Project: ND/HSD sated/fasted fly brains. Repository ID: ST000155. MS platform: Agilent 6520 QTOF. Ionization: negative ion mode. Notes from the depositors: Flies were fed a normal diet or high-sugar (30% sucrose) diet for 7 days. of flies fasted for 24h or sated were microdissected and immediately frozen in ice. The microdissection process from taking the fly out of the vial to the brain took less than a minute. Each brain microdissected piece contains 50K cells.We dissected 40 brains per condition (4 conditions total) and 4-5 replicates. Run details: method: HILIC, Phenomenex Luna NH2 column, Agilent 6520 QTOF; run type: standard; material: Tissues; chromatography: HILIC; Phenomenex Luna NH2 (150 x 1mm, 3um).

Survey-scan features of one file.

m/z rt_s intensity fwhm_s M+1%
301.216 366 1.6e3 52 -
303.232 368 2.7e3 33 -
336.898 370 1.6e3 183 -
310.901 372 1.8e3 149 -
235.181 379 1.3e3 50 -
207.069 380 1.2e4 480 17
210.925 380 3.6e3 27 -
155.946 380 1.8e3 284 -
248.972 381 7.8e3 280 -
1034.991 383 1.3e3 120 -
192.903 387 1.7e3 134 -
249.030 393 1.9e3 10 -
213.185 394 2.0e3 45 -
299.202 395 6.4e3 41 -
270.882 395 1.9e3 145 -
249.027 398 2.2e3 11 -
300.205 398 2.0e3 22 -
691.976 404 2.7e3 8 -
120.038 404 2.3e3 5 -
261.059 404 1.8e3 30 -
210.925 414 3.4e3 72 -
249.026 419 2.3e3 13 -
364.886 420 1.5e3 8 -
261.056 420 1.4e3 49 -
199.170 421 5.2e3 48 -
285.099 439 3.0e3 336 -
249.030 439 1.9e3 8 -
156.946 447 1.6e3 176 -
177.040 451 1.3e3 24 -
293.176 470 1.7e3 14 -
983.996 480 1.7e3 41 -
261.059 481 1.8e3 14 -
210.925 482 3.2e3 49 -
233.924 483 2.0e3 236 -
119.976 483 1.5e3 18 -
171.138 486 5.2e3 22 13
237.080 487 2.2e3 22 -
139.006 490 2.6e3 11 -
288.909 494 2.8e3 289 -
193.053 501 2.0e3 325 -
